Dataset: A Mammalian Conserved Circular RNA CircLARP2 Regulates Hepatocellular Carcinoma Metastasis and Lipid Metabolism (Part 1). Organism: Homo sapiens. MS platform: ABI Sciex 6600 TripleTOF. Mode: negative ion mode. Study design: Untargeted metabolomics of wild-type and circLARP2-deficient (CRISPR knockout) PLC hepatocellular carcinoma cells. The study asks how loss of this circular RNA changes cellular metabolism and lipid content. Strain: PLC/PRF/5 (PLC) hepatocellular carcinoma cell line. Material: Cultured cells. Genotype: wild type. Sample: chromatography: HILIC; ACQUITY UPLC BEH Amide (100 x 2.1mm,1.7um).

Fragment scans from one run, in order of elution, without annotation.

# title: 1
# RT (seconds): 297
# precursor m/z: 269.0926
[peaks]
"114.054","978"
"116.071","999"
"147.065","290"

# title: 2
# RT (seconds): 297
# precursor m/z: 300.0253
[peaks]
"59.011","200"
"72.004","200"
"106.040","999"
"107.052","799"
"114.057","599"
"116.059","200"
"116.077","799"
"202.029","400"
"202.047","999"
"218.025","999"

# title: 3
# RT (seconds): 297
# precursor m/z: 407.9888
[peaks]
"59.014","151"
"114.054","999"
"212.030","59"

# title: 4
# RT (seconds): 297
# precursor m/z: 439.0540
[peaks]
"59.015","78"
"114.059","999"
"141.015","195"
"156.986","117"
"212.032","117"
"218.021","317"
"220.022","386"

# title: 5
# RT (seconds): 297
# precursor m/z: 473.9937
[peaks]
"180.066","322"
"218.023","999"
"316.003","43"

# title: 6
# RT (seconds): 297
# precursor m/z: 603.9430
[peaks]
"59.015","48"
"114.054","139"
"156.990","380"
"212.034","999"
"218.025","60"

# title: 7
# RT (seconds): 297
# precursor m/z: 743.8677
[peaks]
"114.060","56"
"156.990","999"
"212.034","232"
"214.054","56"
"254.972","286"
"352.945","450"
"389.934","56"
"392.881","75"
"449.938","217"
"450.910","94"
"547.880","56"
"547.933","75"

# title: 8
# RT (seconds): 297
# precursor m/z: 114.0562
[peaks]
"114.056","999"

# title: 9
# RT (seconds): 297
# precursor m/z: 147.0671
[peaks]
"79.956","999"
"93.047","400"

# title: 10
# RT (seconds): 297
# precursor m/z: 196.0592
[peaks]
"59.016","73"
"68.056","49"
"114.056","999"

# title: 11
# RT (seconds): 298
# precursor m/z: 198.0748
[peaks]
"59.013","51"
"114.057","101"
"116.071","999"

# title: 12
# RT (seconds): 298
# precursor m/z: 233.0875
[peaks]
"59.010","94"
"116.071","653"
"116.082","187"
"147.065","999"

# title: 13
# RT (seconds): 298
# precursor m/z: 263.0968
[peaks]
"147.069","999"

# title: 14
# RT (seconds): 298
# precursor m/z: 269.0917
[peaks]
"114.054","979"
"116.069","999"
"147.070","526"

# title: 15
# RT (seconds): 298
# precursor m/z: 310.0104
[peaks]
"59.014","65"
"114.056","999"
"116.071","54"

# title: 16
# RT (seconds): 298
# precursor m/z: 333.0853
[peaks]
"72.005","41"
"93.033","41"
"106.049","41"
"114.054","999"
"119.052","103"
"163.038","358"
"180.068","930"
"218.021","290"

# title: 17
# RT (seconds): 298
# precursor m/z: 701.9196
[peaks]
"114.057","999"
"156.993","592"
"212.032","795"
"254.970","83"
"310.014","237"
"352.953","83"
"407.977","122"

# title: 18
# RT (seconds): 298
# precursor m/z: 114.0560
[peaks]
"45.000","173"
"68.054","173"
"86.030","347"
"96.050","173"
"114.059","999"

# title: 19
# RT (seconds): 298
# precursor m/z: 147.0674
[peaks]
"79.032","333"
"114.051","999"
"120.057","333"

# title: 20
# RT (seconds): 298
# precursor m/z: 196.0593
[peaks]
"114.056","999"

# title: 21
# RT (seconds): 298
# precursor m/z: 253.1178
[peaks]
"114.054","999"
"116.069","642"

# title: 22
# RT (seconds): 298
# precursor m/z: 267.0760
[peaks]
"114.056","999"

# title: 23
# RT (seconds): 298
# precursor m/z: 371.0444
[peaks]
"59.010","51"
"72.010","204"
"106.041","102"
"107.043","51"
"107.054","102"
"114.057","153"
"116.080","153"
"117.072","102"
"119.054","51"
"163.043","204"
"180.068","616"
"218.021","999"
"273.033","51"

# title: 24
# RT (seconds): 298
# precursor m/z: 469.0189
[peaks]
"107.051","52"
"116.069","130"
"218.021","999"
"271.105","78"

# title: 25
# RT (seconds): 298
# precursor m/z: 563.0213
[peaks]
"114.053","933"
"116.071","828"
"156.993","107"
"212.034","474"
"214.048","535"
"218.021","248"
"267.076","296"
"268.071","72"
"269.089","999"
"271.103","72"

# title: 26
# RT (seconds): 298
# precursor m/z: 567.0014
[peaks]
"114.060","198"
"116.073","198"
"156.990","79"
"212.030","159"
"214.048","159"
"216.053","79"
"218.023","999"
"267.081","79"
"269.094","226"
"271.098","159"
"271.112","79"
"273.101","79"
"316.000","159"
"371.037","159"

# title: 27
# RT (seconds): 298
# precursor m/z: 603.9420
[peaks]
"59.012","58"
"114.054","213"
"156.988","338"
"212.032","999"
"253.116","46"

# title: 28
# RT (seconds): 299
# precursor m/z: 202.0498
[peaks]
"59.018","999"
"107.051","999"
"119.053","999"

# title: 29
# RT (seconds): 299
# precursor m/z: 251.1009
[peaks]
"114.054","999"

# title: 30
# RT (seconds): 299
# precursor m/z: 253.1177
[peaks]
"114.054","999"
"116.073","817"
